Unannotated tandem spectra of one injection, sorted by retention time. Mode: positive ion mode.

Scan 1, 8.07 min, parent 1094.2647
448.008 (27.4); 573.344 (13.7); 581.662 (27.4); 716.078 (27.4); 732.523 (27.4); 947.559 (27.4); 950.516 (27.4); 950.628 (41.2); 950.732 (27.4); 1094.259 (100.0)

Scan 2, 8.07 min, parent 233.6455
45.034 (6.4); 55.055 (6.4); 56.051 (6.4); 80.050 (9.6); 83.051 (9.6); 84.048 (9.6); 106.034 (9.6); 123.057 (100.0); 155.080 (9.6); 173.095 (9.6)

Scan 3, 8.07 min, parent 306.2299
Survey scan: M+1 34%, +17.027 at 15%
84.047 (60.0); 86.100 (60.0); 125.009 (40.0); 128.106 (40.0); 130.051 (60.0); 131.047 (40.0); 184.081 (100.0); 185.081 (40.0); 186.025 (60.0); 214.021 (40.0)

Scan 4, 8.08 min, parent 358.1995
85.029 (3.2); 86.101 (4.8); 98.987 (3.2); 109.037 (3.2); 116.074 (3.2); 125.001 (4.8); 127.043 (17.7); 175.124 (8.0); 184.079 (100.0); 225.023 (4.8)

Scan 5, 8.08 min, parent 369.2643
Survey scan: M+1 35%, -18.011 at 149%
73.086 (12.6); 80.975 (12.6); 84.081 (25.3); 86.099 (25.3); 104.109 (38.0); 105.112 (25.3); 106.115 (25.3); 184.077 (81.6); 186.080 (38.0); 369.261 (100.0)

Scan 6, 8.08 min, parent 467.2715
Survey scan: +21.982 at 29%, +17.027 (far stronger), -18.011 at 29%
70.066 (40.0); 74.045 (20.0); 84.087 (20.0); 104.109 (20.0); 108.855 (20.0); 152.062 (40.0); 184.075 (40.0); 225.149 (40.0); 265.009 (40.0); 467.269 (100.0)

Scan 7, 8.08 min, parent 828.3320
145.053 (9.4); 163.052 (9.4); 177.983 (9.4); 325.120 (100.0); 374.173 (28.3); 467.263 (18.9); 487.159 (18.9); 498.873 (18.9); 697.327 (18.9); 828.321 (18.9)

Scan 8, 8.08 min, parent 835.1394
70.065 (100.0); 86.101 (100.0); 129.104 (66.7); 545.764 (100.0); 659.666 (66.7); 711.359 (66.7); 716.191 (66.7); 716.447 (66.7); 736.366 (66.7); 736.709 (66.7)

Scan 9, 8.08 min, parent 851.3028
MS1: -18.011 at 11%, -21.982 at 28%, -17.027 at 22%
174.099 (50.0); 186.819 (50.0); 194.990 (50.0); 214.128 (50.0); 219.117 (50.0); 221.096 (100.0); 231.732 (50.0); 687.671 (100.0); 764.037 (100.0); 834.975 (100.0)

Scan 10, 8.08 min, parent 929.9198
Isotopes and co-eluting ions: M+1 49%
144.171 (10.2); 148.030 (10.2); 165.062 (10.2); 191.085 (20.4); 371.132 (20.4); 609.215 (20.4); 851.290 (51.1); 851.458 (20.4); 851.671 (20.4); 929.909 (100.0)

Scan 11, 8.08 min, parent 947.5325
179.015 (50.0); 200.963 (50.0); 204.087 (50.0); 209.957 (50.0); 222.997 (50.0); 223.232 (50.0); 295.191 (50.0); 832.176 (100.0); 923.654 (100.0); 930.093 (100.0)

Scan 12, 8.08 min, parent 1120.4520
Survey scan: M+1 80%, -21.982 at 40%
40.950 (34.2); 204.091 (34.2); 500.443 (34.2); 530.601 (34.2); 629.976 (34.2); 707.795 (34.2); 810.467 (34.2); 947.524 (51.2); 947.896 (68.3); 1120.457 (100.0)

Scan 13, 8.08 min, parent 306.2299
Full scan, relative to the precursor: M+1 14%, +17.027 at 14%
58.068 (50.0); 74.009 (25.0); 76.042 (50.0); 77.090 (25.0); 84.081 (50.0); 86.101 (50.0); 113.037 (50.0); 177.955 (50.0); 184.081 (100.0); 186.029 (50.0)

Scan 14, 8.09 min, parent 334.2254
46.066 (7.2); 84.084 (7.2); 86.097 (7.2); 98.925 (7.2); 100.065 (7.2); 147.084 (35.8); 256.978 (14.3); 280.900 (14.3); 298.897 (14.3); 306.228 (100.0)

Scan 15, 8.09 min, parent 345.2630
58.069 (9.6); 72.081 (6.4); 84.083 (12.9); 100.078 (12.9); 122.076 (100.0); 126.042 (12.9); 130.089 (9.6); 136.067 (12.9); 171.154 (75.3); 199.149 (9.6)

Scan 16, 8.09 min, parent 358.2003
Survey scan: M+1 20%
86.100 (4.2); 98.987 (3.5); 109.030 (4.0); 125.003 (2.5); 127.043 (6.3); 175.126 (12.6); 184.079 (100.0)

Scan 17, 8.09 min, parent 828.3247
70.070 (31.6); 86.101 (31.6); 130.053 (31.6); 147.084 (63.1); 184.079 (100.0); 227.117 (47.4); 324.163 (31.6); 325.115 (79.0); 697.320 (91.0); 734.373 (47.4)

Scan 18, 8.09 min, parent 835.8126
70.070 (100.0); 72.079 (50.0); 86.100 (75.0); 101.077 (50.0); 114.057 (50.0); 204.095 (75.0); 545.764 (75.0); 546.266 (75.0); 716.451 (75.0); 828.135 (75.0)

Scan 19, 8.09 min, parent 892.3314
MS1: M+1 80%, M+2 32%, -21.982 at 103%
86.100 (5.1); 136.083 (5.1); 184.075 (5.1); 187.079 (5.1); 294.192 (5.1); 477.302 (5.1); 611.378 (5.1); 631.162 (5.1); 698.419 (7.6); 892.335 (100.0)

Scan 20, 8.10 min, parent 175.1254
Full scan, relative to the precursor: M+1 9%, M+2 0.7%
60.057 (8.6); 70.068 (100.0); 71.051 (2.1); 116.075 (2.7); 130.101 (2.1)

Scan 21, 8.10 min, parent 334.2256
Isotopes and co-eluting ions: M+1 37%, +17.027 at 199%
60.056 (10.3); 68.053 (2.6); 70.066 (100.0); 71.051 (2.6); 72.083 (2.6); 86.100 (2.6); 130.107 (3.9); 147.091 (3.9); 256.978 (3.9); 306.233 (9.5)

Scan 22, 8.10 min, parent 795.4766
70.076 (16.3); 72.083 (32.7); 78.021 (16.3); 86.097 (32.7); 114.055 (16.3); 120.081 (16.3); 248.170 (32.7); 306.228 (32.7); 407.245 (32.7); 601.359 (100.0)

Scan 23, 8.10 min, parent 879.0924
70.065 (38.1); 84.049 (38.1); 86.097 (95.2); 101.077 (38.1); 102.060 (50.7); 148.066 (50.7); 187.081 (100.0); 300.137 (95.8); 413.208 (50.7); 795.466 (50.7)

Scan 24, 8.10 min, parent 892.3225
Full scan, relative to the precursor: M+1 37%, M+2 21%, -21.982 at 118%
44.050 (24.6); 86.095 (24.6); 129.102 (12.3); 143.029 (12.3); 148.068 (12.3); 184.088 (24.6); 300.132 (36.9); 878.984 (24.6); 889.561 (24.6); 892.322 (100.0)

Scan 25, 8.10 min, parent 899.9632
184.075 (10.2); 189.857 (5.1); 191.121 (5.1); 209.093 (5.1); 240.139 (5.1); 250.793 (10.2); 768.725 (10.2); 892.187 (10.2); 892.338 (20.3); 899.962 (100.0)

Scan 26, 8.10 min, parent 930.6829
70.065 (31.4); 84.048 (41.9); 86.098 (52.4); 102.054 (41.9); 114.058 (31.4); 187.079 (100.0); 300.135 (73.6); 301.124 (31.4); 413.228 (31.4); 900.215 (82.3)

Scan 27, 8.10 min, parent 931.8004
70.065 (25.0); 84.047 (25.0); 86.098 (41.7); 102.059 (25.0); 114.055 (41.7); 148.064 (41.7); 187.077 (100.0); 300.130 (64.1); 413.214 (33.3); 514.270 (49.6)

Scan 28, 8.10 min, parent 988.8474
86.059 (36.6); 114.055 (27.4); 148.068 (27.4); 187.079 (58.8); 276.129 (27.4); 300.130 (100.0); 413.208 (51.0); 414.223 (36.6); 514.283 (36.6); 515.268 (27.4)

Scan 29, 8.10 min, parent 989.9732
86.100 (42.5); 114.058 (31.9); 148.064 (53.2); 171.076 (31.9); 187.073 (92.7); 259.100 (31.9); 300.135 (100.0); 413.220 (74.7); 514.267 (42.5); 957.199 (53.2)

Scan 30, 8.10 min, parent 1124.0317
413.214 (60.0); 428.049 (40.0); 957.565 (40.0); 987.979 (40.0); 990.034 (40.0); 990.185 (40.0); 1026.158 (40.0); 1027.617 (40.0); 1028.289 (40.0); 1124.040 (100.0)

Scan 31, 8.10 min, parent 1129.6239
187.079 (4.0); 300.137 (7.9); 413.226 (5.9); 514.270 (4.0); 956.495 (4.0); 988.854 (4.0); 988.978 (4.0); 1031.378 (4.0); 1036.050 (4.0); 1129.616 (100.0)

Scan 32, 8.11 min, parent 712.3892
57.961 (25.0); 64.005 (25.0); 70.066 (25.0); 75.069 (25.0); 86.104 (25.0); 112.041 (50.0); 120.093 (25.0); 129.102 (100.0); 130.115 (25.0); 226.127 (100.0)

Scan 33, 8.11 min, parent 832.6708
70.068 (43.1); 84.047 (87.5); 86.097 (100.0); 102.054 (34.5); 120.084 (43.1); 148.062 (84.0); 187.077 (43.1); 300.127 (34.5); 712.386 (43.1); 712.723 (43.1)

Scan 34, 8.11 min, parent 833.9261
70.066 (85.9); 84.047 (94.0); 86.098 (100.0); 101.071 (31.5); 102.057 (23.6); 114.060 (23.6); 148.064 (39.4); 187.075 (55.7); 300.139 (39.4); 514.276 (31.5)

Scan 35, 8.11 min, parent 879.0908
70.069 (56.4); 84.047 (33.7); 86.100 (100.0); 101.077 (25.3); 102.059 (33.7); 114.066 (25.3); 148.066 (25.3); 187.081 (42.2); 300.132 (47.4); 413.226 (33.7)

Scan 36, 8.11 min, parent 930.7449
70.069 (28.6); 86.097 (64.3); 114.061 (28.6); 148.064 (35.7); 187.075 (95.8); 215.147 (28.6); 300.135 (100.0); 301.134 (28.6); 413.223 (71.1); 514.273 (44.6)

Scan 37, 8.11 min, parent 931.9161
74.059 (22.4); 84.047 (29.8); 86.097 (76.6); 102.059 (29.8); 114.057 (83.0); 148.064 (37.3); 187.077 (48.7); 300.132 (100.0); 413.223 (43.7); 514.270 (29.8)

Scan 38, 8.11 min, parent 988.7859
72.083 (31.1); 86.096 (51.9); 114.061 (51.9); 148.066 (31.1); 171.084 (31.1); 187.084 (51.6); 300.130 (100.0); 413.214 (79.0); 514.267 (55.6); 956.521 (75.5)

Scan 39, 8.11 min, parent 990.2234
70.068 (19.3); 86.097 (25.7); 102.059 (19.3); 148.066 (19.3); 187.075 (32.2); 300.125 (56.8); 413.228 (19.3); 514.276 (38.0); 957.552 (32.2); 990.238 (100.0)

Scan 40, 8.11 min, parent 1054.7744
70.068 (50.0); 84.047 (50.0); 102.059 (50.0); 114.058 (50.0); 187.084 (75.0); 300.139 (100.0); 413.206 (75.0); 514.273 (75.0); 990.260 (75.0); 1054.771 (99.4)

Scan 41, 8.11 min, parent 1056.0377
70.065 (5.7); 86.100 (8.5); 148.068 (5.7); 187.077 (11.3); 300.127 (23.7); 413.214 (11.3); 514.270 (8.5); 1053.571 (8.5); 1053.703 (11.3); 1056.040 (100.0)

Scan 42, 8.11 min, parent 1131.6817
70.065 (50.3); 124.082 (50.3); 217.095 (50.3); 274.157 (50.3); 300.132 (50.3); 414.212 (50.3); 514.267 (50.3); 536.264 (50.3); 1055.981 (100.0); 1056.177 (75.4)

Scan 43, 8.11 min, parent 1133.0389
274.155 (20.0); 300.132 (20.0); 413.223 (20.0); 514.267 (13.3); 536.056 (13.3); 907.473 (13.3); 1126.118 (13.3); 1127.472 (13.3); 1131.322 (20.0); 1131.468 (100.0)

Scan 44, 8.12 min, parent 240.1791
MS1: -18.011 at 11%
48.981 (50.0); 71.038 (50.0); 73.031 (50.0); 95.880 (50.0); 96.898 (50.0); 124.049 (100.0); 138.959 (50.0); 150.916 (50.0); 188.182 (50.0); 189.835 (50.0)

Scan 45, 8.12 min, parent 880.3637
70.064 (78.7); 84.047 (47.2); 86.098 (100.0); 102.057 (47.2); 114.058 (47.2); 148.064 (47.2); 187.079 (62.9); 300.130 (78.7); 413.223 (47.2); 514.270 (62.9)

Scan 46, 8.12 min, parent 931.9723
70.065 (24.2); 86.097 (32.3); 102.056 (24.2); 114.054 (40.3); 148.062 (32.3); 171.082 (24.2); 187.075 (100.0); 300.125 (83.1); 413.211 (32.3); 514.273 (32.3)

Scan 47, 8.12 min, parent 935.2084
70.070 (100.0); 72.080 (100.0); 84.044 (75.0); 86.096 (100.0); 104.060 (50.0); 114.057 (50.0); 120.085 (50.0); 121.082 (50.0); 413.228 (100.0); 470.250 (75.0)

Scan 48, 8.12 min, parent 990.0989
70.068 (73.5); 72.082 (44.1); 86.096 (73.5); 187.077 (58.7); 244.106 (58.7); 300.132 (73.5); 319.215 (73.5); 514.273 (73.5); 957.186 (100.0); 957.534 (73.5)

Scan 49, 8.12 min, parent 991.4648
70.066 (66.6); 72.085 (100.0); 86.097 (100.0); 104.056 (100.0); 114.058 (100.0); 244.097 (100.0); 300.125 (100.0); 470.253 (100.0); 514.254 (100.0); 989.959 (100.0)

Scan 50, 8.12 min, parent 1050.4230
72.083 (40.0); 244.106 (40.0); 319.212 (100.0); 320.205 (40.0); 357.158 (40.0); 450.250 (40.0); 470.247 (60.0); 572.278 (40.0); 1023.216 (60.0); 1050.426 (60.0)

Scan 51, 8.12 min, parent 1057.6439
72.082 (50.0); 86.102 (50.0); 187.086 (50.0); 300.132 (50.0); 359.145 (50.0); 413.214 (50.0); 514.267 (75.0); 709.373 (100.0); 828.219 (50.0); 862.199 (50.0)

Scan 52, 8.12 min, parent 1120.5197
101.069 (7.2); 319.207 (10.8); 470.244 (7.2); 1038.748 (7.2); 1056.250 (7.2); 1057.429 (14.3); 1057.562 (14.3); 1057.882 (10.8); 1058.083 (14.3); 1120.518 (100.0)

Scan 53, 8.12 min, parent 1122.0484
72.080 (40.0); 86.097 (40.0); 246.113 (40.0); 709.388 (40.0); 823.010 (40.0); 994.541 (40.0); 1019.888 (40.0); 1103.768 (60.0); 1119.380 (60.0); 1120.316 (100.0)

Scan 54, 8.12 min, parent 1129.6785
300.132 (40.2); 413.220 (40.2); 514.286 (40.2); 542.076 (40.2); 1060.960 (40.2); 1121.106 (60.3); 1121.991 (80.4); 1122.170 (100.0); 1122.316 (60.3); 1126.038 (60.3)

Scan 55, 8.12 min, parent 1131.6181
70.071 (28.6); 169.099 (28.6); 274.157 (42.9); 300.122 (28.6); 1128.544 (42.9); 1129.540 (71.1); 1129.705 (57.1); 1129.824 (56.8); 1130.036 (57.1); 1131.605 (100.0)

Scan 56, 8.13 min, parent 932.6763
70.066 (50.0); 86.098 (100.0); 148.069 (50.0); 170.056 (25.0); 187.077 (100.0); 200.119 (50.0); 258.117 (50.0); 413.228 (50.0); 514.267 (50.0); 515.274 (50.0)

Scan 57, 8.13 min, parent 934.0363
72.084 (50.0); 86.098 (100.0); 102.056 (50.0); 120.088 (50.0); 187.080 (50.0); 214.128 (50.0); 244.095 (50.0); 276.171 (50.0); 279.131 (50.0); 571.290 (75.0)

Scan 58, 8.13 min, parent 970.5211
181.109 (50.0); 226.027 (50.0); 234.825 (50.0); 273.185 (50.0); 357.155 (100.0); 753.446 (100.0); 931.739 (100.0); 934.487 (100.0); 956.808 (100.0); 968.030 (100.0)

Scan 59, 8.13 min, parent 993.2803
184.082 (100.0); 244.106 (100.0); 486.272 (100.0); 931.233 (100.0); 939.662 (100.0); 967.519 (100.0); 968.909 (100.0); 971.015 (100.0); 980.906 (100.0); 993.269 (100.0)

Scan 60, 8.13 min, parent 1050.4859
72.084 (50.0); 86.098 (50.0); 147.118 (50.0); 184.080 (50.0); 244.106 (50.0); 246.113 (50.0); 319.212 (100.0); 357.145 (50.0); 993.517 (75.0); 994.310 (75.0)

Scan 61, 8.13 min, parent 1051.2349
86.101 (47.9); 184.079 (47.9); 218.153 (63.9); 244.099 (47.9); 319.207 (100.0); 320.223 (47.9); 470.232 (63.9); 808.456 (47.9); 972.311 (47.9); 1011.794 (63.9)

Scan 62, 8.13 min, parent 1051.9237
72.082 (75.0); 86.100 (75.0); 136.081 (50.0); 227.074 (100.0); 244.104 (75.0); 319.215 (100.0); 470.241 (75.0); 1038.164 (75.0); 1038.938 (75.0); 1051.916 (75.0)

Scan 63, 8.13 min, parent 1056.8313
72.084 (66.7); 184.080 (66.7); 319.212 (66.7); 357.158 (66.7); 470.235 (66.7); 634.351 (66.7); 994.940 (66.7); 1025.938 (66.7); 1044.881 (66.7); 1051.975 (100.0)

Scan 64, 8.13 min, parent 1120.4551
86.096 (50.0); 147.118 (50.0); 188.085 (50.0); 218.163 (50.0); 244.108 (50.0); 319.210 (100.0); 830.388 (50.0); 956.543 (50.0); 1055.835 (100.0); 1057.233 (75.0)

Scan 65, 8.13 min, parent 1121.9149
246.115 (6.7); 319.212 (6.7); 320.223 (6.7); 357.198 (6.7); 358.208 (6.7); 1119.192 (10.0); 1119.314 (10.0); 1119.455 (13.3); 1120.396 (13.3); 1121.911 (100.0)

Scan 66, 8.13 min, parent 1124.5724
461.336 (40.0); 972.329 (40.0); 1118.035 (40.0); 1119.159 (40.0); 1119.375 (40.0); 1120.640 (60.0); 1120.767 (80.0); 1121.854 (80.0); 1122.033 (100.0); 1124.581 (79.5)

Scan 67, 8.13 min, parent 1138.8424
222.819 (50.0); 1041.608 (50.0); 1121.713 (50.0); 1122.109 (50.0); 1123.568 (50.0); 1124.445 (100.0); 1124.596 (50.0); 1124.709 (50.0); 1124.935 (75.0); 1131.099 (50.0)

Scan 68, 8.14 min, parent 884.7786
72.082 (75.0); 75.060 (50.0); 84.049 (50.0); 86.100 (100.0); 87.060 (50.0); 120.082 (50.0); 148.078 (50.0); 244.104 (100.0); 470.256 (75.0); 471.253 (75.0)

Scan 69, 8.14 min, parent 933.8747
56.051 (40.0); 70.069 (60.0); 72.083 (80.0); 86.098 (100.0); 88.043 (40.0); 101.076 (40.0); 104.059 (60.0); 319.210 (80.0); 357.155 (60.0); 473.177 (60.0)

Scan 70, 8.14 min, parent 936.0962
72.083 (60.0); 86.098 (100.0); 120.085 (40.0); 147.122 (40.0); 244.104 (40.0); 276.169 (40.0); 300.130 (40.0); 329.656 (40.0); 357.158 (60.0); 470.253 (60.0)

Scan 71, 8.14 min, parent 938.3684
72.082 (66.7); 86.100 (100.0); 120.085 (66.7); 226.093 (66.7); 319.202 (66.7); 452.238 (66.7); 470.247 (66.7); 697.312 (66.7); 709.358 (66.7); 861.006 (66.7)

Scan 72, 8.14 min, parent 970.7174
175.055 (50.0); 184.082 (50.0); 197.992 (50.0); 262.047 (50.0); 266.807 (50.0); 873.102 (100.0); 926.543 (100.0); 938.168 (100.0); 938.620 (100.0); 949.900 (100.0)

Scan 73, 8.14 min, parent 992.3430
86.097 (66.7); 104.054 (66.7); 187.075 (66.7); 300.147 (66.7); 357.160 (66.7); 404.728 (66.7); 470.253 (66.7); 562.773 (66.7); 709.365 (100.0); 870.923 (66.7)

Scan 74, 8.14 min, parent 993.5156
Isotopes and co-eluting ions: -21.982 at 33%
184.082 (100.0); 227.083 (50.0); 229.090 (50.0); 244.104 (100.0); 279.030 (50.0); 357.144 (100.0); 470.238 (100.0); 972.184 (100.0); 991.343 (100.0); 991.494 (100.0)

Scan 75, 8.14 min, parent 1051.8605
72.085 (50.0); 86.101 (50.0); 104.052 (50.0); 120.085 (50.0); 226.090 (50.0); 244.104 (50.0); 250.117 (50.0); 319.215 (100.0); 357.150 (75.0); 470.244 (75.0)

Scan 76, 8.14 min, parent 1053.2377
56.052 (66.7); 319.210 (100.0); 320.217 (66.7); 357.160 (66.7); 358.149 (66.7); 470.247 (100.0); 471.284 (66.7); 554.273 (66.7); 746.376 (66.7); 1050.671 (100.0)

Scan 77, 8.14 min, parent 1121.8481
86.096 (5.8); 130.086 (5.8); 147.118 (5.8); 319.220 (5.8); 1050.995 (8.7); 1053.174 (8.7); 1053.621 (8.7); 1053.812 (8.7); 1103.566 (8.7); 1121.844 (100.0)

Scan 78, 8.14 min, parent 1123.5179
88.041 (40.0); 184.082 (40.0); 319.212 (40.0); 1009.541 (40.0); 1016.564 (40.0); 1026.545 (40.0); 1110.000 (40.0); 1119.318 (40.0); 1120.654 (60.0); 1121.849 (100.0)

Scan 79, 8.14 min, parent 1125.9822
184.082 (9.1); 319.217 (9.1); 1108.661 (9.1); 1109.386 (9.1); 1119.111 (9.1); 1120.108 (9.1); 1121.539 (9.1); 1122.292 (13.7); 1123.445 (100.0); 1123.657 (18.2)

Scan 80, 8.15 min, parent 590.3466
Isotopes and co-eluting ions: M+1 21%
70.070 (13.1); 84.085 (27.4); 129.107 (100.0); 147.082 (16.5); 183.157 (16.5); 209.099 (13.1); 226.129 (13.1); 453.303 (20.3); 530.008 (20.6); 590.351 (85.7)

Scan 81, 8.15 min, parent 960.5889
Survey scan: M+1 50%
70.068 (1.7); 80.974 (1.7); 95.009 (1.7); 138.056 (1.7); 175.125 (1.7); 204.099 (1.7); 211.144 (1.7); 299.244 (1.7); 590.672 (3.3); 960.589 (100.0)

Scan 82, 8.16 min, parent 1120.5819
86.100 (5.2); 184.080 (5.2); 319.210 (5.2); 450.253 (5.2); 960.589 (8.6); 994.740 (5.2); 1022.371 (5.2); 1022.708 (5.2); 1101.639 (5.2); 1120.588 (100.0)

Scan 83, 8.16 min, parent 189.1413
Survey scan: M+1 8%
57.044 (4.3); 60.056 (8.9); 70.068 (37.6); 74.072 (4.4); 84.083 (100.0); 85.066 (7.6); 86.100 (4.9); 106.906 (6.7); 130.091 (6.7); 144.116 (20.5)

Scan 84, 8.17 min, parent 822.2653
70.068 (1.9); 86.096 (1.7); 129.107 (1.1); 803.456 (2.5); 804.464 (2.1); 805.445 (1.1); 818.665 (1.1); 819.526 (1.1); 819.707 (1.4); 822.268 (100.0)

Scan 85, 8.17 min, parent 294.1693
57.036 (50.0); 65.922 (50.0); 70.065 (50.0); 83.065 (50.0); 85.031 (50.0); 86.101 (50.0); 88.045 (50.0); 98.986 (100.0); 115.042 (100.0); 161.078 (100.0)

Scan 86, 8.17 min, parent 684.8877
70.065 (48.1); 86.098 (14.5); 129.109 (17.0); 635.367 (14.5); 655.571 (45.2); 655.777 (100.0); 655.967 (84.1); 656.389 (14.5); 661.378 (14.5); 661.580 (22.9)

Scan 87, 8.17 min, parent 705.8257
70.066 (14.5); 86.098 (100.0); 102.056 (18.8); 129.105 (39.2); 569.289 (14.5); 655.769 (22.2); 655.975 (21.2); 700.325 (16.3); 703.397 (23.3); 705.825 (87.0)

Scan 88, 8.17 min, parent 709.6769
60.045 (25.0); 106.052 (100.0); 635.356 (25.1); 655.579 (43.9); 655.777 (69.9); 655.978 (42.3); 661.374 (34.1); 661.580 (35.4); 707.248 (24.4); 707.394 (30.7)

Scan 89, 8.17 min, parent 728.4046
84.083 (48.3); 86.098 (36.2); 106.051 (60.4); 148.066 (100.0); 655.784 (60.4); 655.989 (60.4); 656.183 (60.4); 661.378 (48.3); 661.584 (48.3); 728.401 (48.3)

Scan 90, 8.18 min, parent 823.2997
70.065 (1.3); 86.098 (2.6); 129.104 (1.9); 184.080 (1.3); 223.827 (1.3); 791.206 (1.9); 820.761 (1.9); 820.914 (2.6); 821.088 (1.9); 823.300 (100.0)

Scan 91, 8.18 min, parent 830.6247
86.100 (5.0); 120.084 (3.3); 216.111 (3.3); 373.412 (3.3); 823.296 (30.6); 823.465 (87.9); 823.635 (100.0); 823.800 (45.4); 823.969 (8.3); 830.623 (38.0)

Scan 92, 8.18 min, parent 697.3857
70.069 (100.0); 84.083 (75.0); 86.100 (75.0); 129.110 (75.0); 130.054 (50.0); 205.094 (75.0); 655.773 (75.0); 656.177 (75.0); 661.378 (75.0); 661.577 (75.0)

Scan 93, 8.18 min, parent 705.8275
86.099 (83.4); 102.057 (18.9); 104.057 (13.6); 129.106 (18.6); 187.071 (8.5); 569.286 (9.8); 690.970 (8.5); 703.397 (8.5); 703.535 (20.9); 705.818 (100.0)

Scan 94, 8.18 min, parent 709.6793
106.052 (100.0); 655.572 (54.9); 655.777 (73.9); 655.979 (43.8); 656.177 (30.6); 661.176 (21.2); 661.378 (47.5); 707.253 (23.7); 707.391 (41.8); 707.533 (25.5)

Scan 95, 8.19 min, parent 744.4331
106.054 (11.3); 136.065 (5.2); 508.014 (6.6); 604.047 (12.8); 619.334 (3.9); 622.058 (4.3); 655.773 (15.0); 655.971 (3.9); 661.371 (7.1); 744.438 (100.0)

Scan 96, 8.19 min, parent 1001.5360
184.084 (2.7); 191.999 (2.7); 204.095 (2.7); 217.141 (2.7); 275.733 (2.7); 330.139 (2.7); 474.959 (2.7); 744.431 (12.5); 744.780 (5.3); 1001.547 (100.0)

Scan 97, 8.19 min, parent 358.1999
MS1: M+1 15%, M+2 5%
60.064 (2.3); 81.021 (2.3); 86.101 (11.4); 98.988 (4.6); 109.033 (4.6); 125.003 (9.1); 127.047 (4.6); 175.127 (11.4); 184.084 (100.0); 341.130 (4.6)

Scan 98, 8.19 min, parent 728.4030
70.068 (75.0); 86.099 (50.0); 130.054 (50.0); 148.064 (25.0); 157.072 (25.0); 175.137 (50.0); 184.079 (100.0); 518.806 (50.0); 655.770 (50.0); 659.810 (50.0)

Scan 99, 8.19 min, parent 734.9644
106.054 (100.0); 217.091 (26.2); 543.301 (26.2); 619.327 (26.2); 632.968 (26.2); 635.360 (26.2); 655.777 (39.4); 656.184 (39.4); 656.378 (39.4); 728.235 (39.4)

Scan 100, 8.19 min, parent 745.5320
50.038 (40.0); 60.048 (40.0); 102.057 (40.0); 213.154 (20.0); 215.805 (20.0); 655.777 (100.0); 657.978 (40.0); 661.385 (40.0); 707.398 (40.0); 710.130 (40.0)

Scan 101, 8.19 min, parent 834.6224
70.065 (5.9); 129.109 (5.9); 356.086 (8.8); 655.784 (5.9); 745.420 (8.8); 745.750 (5.9); 745.881 (5.9); 810.459 (5.9); 831.807 (5.9); 834.614 (100.0)

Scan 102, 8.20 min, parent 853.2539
76.023 (4.7); 86.097 (28.8); 223.121 (4.7); 823.793 (11.8); 834.285 (7.1); 834.456 (74.3); 834.622 (100.0); 834.793 (21.6); 834.951 (7.1); 835.134 (9.5)

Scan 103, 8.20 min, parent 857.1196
822.075 (4.2); 822.260 (6.2); 823.841 (4.2); 823.974 (4.2); 824.127 (4.2); 827.791 (26.0); 827.965 (100.0); 828.126 (87.9); 828.300 (72.1); 828.466 (10.4)

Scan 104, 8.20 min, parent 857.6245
422.869 (4.1); 827.957 (73.4); 828.126 (100.0); 828.300 (84.9); 828.458 (55.9); 828.636 (10.1); 828.802 (6.1); 841.119 (10.1); 841.457 (6.1); 841.946 (6.1)

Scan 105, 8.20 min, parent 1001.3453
245.133 (5.8); 524.796 (5.8); 827.981 (5.8); 828.122 (43.4); 828.300 (14.6); 828.470 (11.6); 828.624 (14.6); 840.947 (5.8); 841.282 (5.8); 1001.343 (100.0)

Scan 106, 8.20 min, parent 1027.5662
226.124 (20.0); 397.007 (40.0); 834.220 (40.0); 941.193 (40.0); 979.305 (40.0); 1001.134 (100.0); 1001.343 (100.0); 1001.543 (100.0); 1001.761 (60.0); 1001.930 (40.0)

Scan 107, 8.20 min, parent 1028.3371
175.913 (9.8); 947.550 (9.8); 988.757 (9.8); 992.760 (9.8); 993.150 (14.8); 993.358 (19.7); 993.549 (100.0); 993.744 (34.1); 1005.358 (9.8); 1005.554 (9.8)

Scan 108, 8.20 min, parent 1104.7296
813.844 (66.7); 855.498 (66.7); 959.601 (66.7); 993.349 (100.0); 993.549 (100.0); 993.735 (66.7); 1006.994 (66.7); 1021.850 (66.7); 1028.330 (66.7); 1080.218 (100.0)

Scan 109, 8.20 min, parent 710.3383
60.045 (42.1); 84.083 (40.2); 106.055 (100.0); 129.105 (45.8); 655.783 (38.4); 655.977 (63.8); 656.182 (90.0); 656.377 (35.5); 707.543 (32.7); 707.685 (30.3)

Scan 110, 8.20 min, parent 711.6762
70.070 (28.7); 86.102 (38.3); 102.063 (28.7); 106.052 (100.0); 514.285 (28.7); 655.786 (47.8); 655.974 (38.3); 656.193 (38.3); 656.370 (28.7); 661.579 (28.7)

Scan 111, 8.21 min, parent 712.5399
70.069 (66.7); 84.046 (66.7); 86.096 (100.0); 102.057 (100.0); 106.054 (100.0); 549.769 (66.7); 642.157 (66.7); 659.170 (66.7); 659.369 (66.7); 703.903 (66.7)

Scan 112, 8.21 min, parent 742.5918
70.070 (100.0); 185.218 (100.0); 189.096 (50.0); 192.065 (50.0); 213.100 (50.0); 217.087 (50.0); 330.177 (100.0); 401.488 (100.0); 610.116 (100.0); 680.869 (100.0)

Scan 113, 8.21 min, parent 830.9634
54.015 (11.7); 86.102 (11.7); 181.104 (5.9); 742.172 (11.7); 742.417 (23.4); 742.655 (17.6); 742.908 (11.7); 820.482 (11.7); 827.955 (11.7); 830.958 (100.0)

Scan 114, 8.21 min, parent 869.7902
827.967 (14.8); 828.120 (24.7); 828.278 (14.8); 828.618 (14.8); 830.784 (35.0); 830.974 (14.8); 831.132 (19.8); 831.302 (14.8); 831.452 (60.0); 831.614 (100.0)

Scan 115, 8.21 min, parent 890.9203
184.082 (50.0); 799.759 (50.0); 827.789 (50.0); 827.951 (50.0); 828.133 (50.0); 828.294 (50.0); 830.954 (50.0); 831.440 (50.0); 865.448 (75.0); 890.918 (100.0)

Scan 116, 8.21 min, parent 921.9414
86.097 (100.0); 87.103 (9.4); 146.065 (9.4); 287.152 (34.1); 364.748 (9.4); 710.593 (9.4); 890.717 (14.1); 890.906 (18.8); 897.929 (18.8); 898.089 (14.1)

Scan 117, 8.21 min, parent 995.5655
59.029 (16.8); 129.104 (16.8); 184.076 (16.8); 295.294 (16.8); 411.912 (16.8); 898.093 (25.1); 979.373 (100.0); 979.549 (33.5); 979.826 (25.1); 995.572 (50.3)

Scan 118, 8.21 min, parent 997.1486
169.839 (21.3); 185.094 (10.6); 199.172 (10.6); 209.107 (10.6); 752.951 (21.3); 963.181 (21.3); 979.466 (42.5); 995.350 (21.3); 995.554 (31.9); 997.147 (100.0)

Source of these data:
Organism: Homo sapiens
Mass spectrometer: ABI Sciex 6600 TripleTOF
Study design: Untargeted metabolomics of MCF-7 breast cancer cells comparing control cells with YEATS4 knockdown cells. The study tests how this histone crotonylation reader affects fatty acid metabolism. Pooled QC samples were also run.
Material: breast cancer cells
Genotype: YEATS4 knockdown
Strain: MCF-7
Sample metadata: chromatography: Reversed phase; ACQUITY UPLC BEH Amide (100 x 2.1mm,1.7um); sample source: MCF-7 cell
Data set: Untargeted metabolomic profile in control and YEATS4 knockdown MCF-7 cells
Repository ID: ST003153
